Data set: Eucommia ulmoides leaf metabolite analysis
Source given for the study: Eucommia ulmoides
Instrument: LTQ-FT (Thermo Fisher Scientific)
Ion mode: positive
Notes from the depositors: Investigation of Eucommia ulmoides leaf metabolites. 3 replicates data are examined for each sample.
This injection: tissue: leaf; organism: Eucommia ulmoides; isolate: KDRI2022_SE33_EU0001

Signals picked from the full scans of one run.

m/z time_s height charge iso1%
986.607 2880 1.5e4 - -
857.468 2882 3.8e4 1 46
857.418 2882 1.2e4 1 39
843.551 2886 1.7e4 - -
893.489 2888 5.6e4 1 51
888.534 2888 5.0e4 1 57
308.001 2888 3.5e4 - -
842.517 2888 3.4e4 1 48
863.516 2888 2.8e4 1 46
807.526 2888 1.7e4 1 41
888.481 2888 1.4e4 1 45
789.516 2888 1.3e4 - -
893.435 2888 1.2e4 1 46
847.502 2890 4.3e4 1 54
847.472 2890 3.9e4 1 52
309.999 2890 2.3e4 1 17
691.443 2890 1.3e4 1 32
856.526 2893 4.3e4 1 30
842.547 2893 3.9e4 - -
861.481 2893 3.5e4 1 51
856.494 2895 3.4e4 1 43
861.449 2895 2.6e4 1 50
627.463 2895 2.3e4 1 28
843.441 2898 2.5e4 1 43
843.473 2898 2.0e4 1 36
883.508 2900 1.8e4 1 48
790.496 2900 1.5e4 1 27
900.513 2902 2.8e4 1 46
898.539 2902 2.7e4 1 55
882.526 2902 1.8e4 1 35
903.494 2902 1.3e4 1 59
882.545 2904 4.5e4 1 57
235.181 2904 4.4e4 - -
857.468 2904 4.2e4 1 41
887.500 2904 3.0e4 1 67
882.493 2904 1.3e4 1 74
905.468 2906 3.1e4 1 69
905.435 2908 2.9e4 1 52
900.479 2908 2.6e4 1 50
841.455 2908 2.4e4 1 55
